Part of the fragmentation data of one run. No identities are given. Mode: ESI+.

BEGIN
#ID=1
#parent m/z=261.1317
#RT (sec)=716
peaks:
1) 181.072 -- 37
2) 216.847 -- 50
3) 220.219 -- 40
4) 259.149 -- 44
5) 259.244 -- 100
6) 259.275 -- 43
END

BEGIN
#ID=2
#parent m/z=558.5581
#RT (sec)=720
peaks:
1) 205.033 -- 26
2) 217.035 -- 73
3) 227.063 -- 100
4) 317.254 -- 26
5) 350.209 -- 28
6) 353.070 -- 45
7) 379.146 -- 27
8) 485.078 -- 31
9) 516.757 -- 33
10) 555.826 -- 29
11) 556.129 -- 46
12) 556.627 -- 31
13) 556.746 -- 36
14) 556.832 -- 27
END

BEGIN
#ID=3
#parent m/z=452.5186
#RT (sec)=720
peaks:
1) 145.059 -- 83
2) 149.093 -- 96
3) 219.043 -- 100
4) 227.065 -- 81
5) 235.246 -- 85
6) 239.251 -- 96
7) 246.072 -- 83
8) 295.085 -- 79
9) 387.376 -- 100
10) 403.386 -- 79
11) 411.377 -- 94
12) 413.475 -- 79
13) 450.473 -- 94
14) 450.529 -- 92
END

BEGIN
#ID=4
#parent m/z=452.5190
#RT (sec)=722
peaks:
1) 191.078 -- 70
2) 217.131 -- 55
3) 227.059 -- 86
4) 272.037 -- 62
5) 318.082 -- 68
6) 319.067 -- 55
7) 350.971 -- 58
8) 371.393 -- 60
9) 384.269 -- 96
10) 385.363 -- 100
11) 386.442 -- 70
12) 413.459 -- 56
13) 450.460 -- 61
14) 451.008 -- 65
END

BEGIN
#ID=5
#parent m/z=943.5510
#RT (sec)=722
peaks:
1) 431.112 -- 22
2) 476.489 -- 28
3) 503.487 -- 100
4) 553.478 -- 22
5) 571.504 -- 31
6) 621.577 -- 23
7) 629.539 -- 26
8) 665.533 -- 29
9) 665.577 -- 40
10) 707.646 -- 59
11) 940.010 -- 23
12) 941.019 -- 68
13) 941.098 -- 26
14) 942.026 -- 28
END

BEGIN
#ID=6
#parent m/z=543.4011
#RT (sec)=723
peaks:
1) 189.077 -- 55
2) 201.048 -- 88
3) 217.213 -- 52
4) 227.067 -- 50
5) 253.016 -- 59
6) 269.087 -- 51
7) 271.114 -- 100
8) 287.300 -- 84
9) 339.015 -- 69
10) 339.129 -- 59
11) 459.162 -- 60
12) 495.779 -- 67
13) 510.595 -- 67
14) 541.640 -- 65
END

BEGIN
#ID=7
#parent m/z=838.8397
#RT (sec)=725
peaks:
1) 159.044 -- 18
2) 227.069 -- 100
3) 305.324 -- 10
4) 363.114 -- 30
5) 431.130 -- 63
6) 499.152 -- 24
7) 567.180 -- 95
8) 635.207 -- 24
9) 637.210 -- 10
10) 703.231 -- 53
11) 704.242 -- 12
12) 705.236 -- 9
13) 771.252 -- 30
14) 835.981 -- 14
END

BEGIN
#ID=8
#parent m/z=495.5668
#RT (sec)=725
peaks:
1) 159.047 -- 45
2) 161.056 -- 8
3) 204.959 -- 12
4) 227.070 -- 100
5) 363.112 -- 50
6) 431.126 -- 10
7) 446.425 -- 8
8) 463.862 -- 7
9) 492.664 -- 7
10) 492.801 -- 21
11) 493.496 -- 8
12) 493.596 -- 8
13) 493.708 -- 12
14) 493.797 -- 27
END

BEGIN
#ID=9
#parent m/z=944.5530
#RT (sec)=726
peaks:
1) 227.068 -- 28
2) 363.110 -- 13
3) 503.503 -- 100
4) 504.506 -- 19
5) 565.538 -- 12
6) 571.478 -- 13
7) 572.498 -- 13
8) 585.551 -- 15
9) 621.589 -- 27
10) 635.217 -- 12
11) 665.552 -- 20
12) 707.673 -- 46
13) 708.680 -- 32
14) 918.038 -- 12
END

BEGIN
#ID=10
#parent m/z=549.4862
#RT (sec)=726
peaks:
1) 135.123 -- 48
2) 227.072 -- 60
3) 269.256 -- 44
4) 472.854 -- 41
5) 474.479 -- 41
6) 481.510 -- 46
7) 492.807 -- 58
8) 503.514 -- 41
9) 534.857 -- 40
10) 546.637 -- 41
11) 546.878 -- 41
12) 547.631 -- 71
13) 547.722 -- 100
14) 549.494 -- 42
END

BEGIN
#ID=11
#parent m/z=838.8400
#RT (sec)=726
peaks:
1) 159.046 -- 20
2) 227.069 -- 100
3) 229.087 -- 10
4) 295.089 -- 9
5) 363.112 -- 12
6) 431.134 -- 22
7) 499.158 -- 13
8) 542.137 -- 7
9) 567.179 -- 49
10) 585.739 -- 6
11) 635.199 -- 20
12) 703.236 -- 31
13) 704.237 -- 7
14) 771.264 -- 16
END

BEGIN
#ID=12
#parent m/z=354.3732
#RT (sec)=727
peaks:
1) 159.049 -- 79
2) 217.030 -- 77
3) 279.194 -- 90
4) 279.996 -- 75
5) 343.357 -- 83
6) 351.393 -- 77
7) 352.371 -- 100
END

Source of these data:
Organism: Cyanobacteria
Instrument: maXis
Study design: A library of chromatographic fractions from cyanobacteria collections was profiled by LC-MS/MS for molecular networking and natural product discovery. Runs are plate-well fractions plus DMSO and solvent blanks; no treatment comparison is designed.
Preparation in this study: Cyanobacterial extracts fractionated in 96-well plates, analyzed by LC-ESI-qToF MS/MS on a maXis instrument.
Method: LC-ESI-qToF MS/MS, maXis
Title: Cyanobacteria
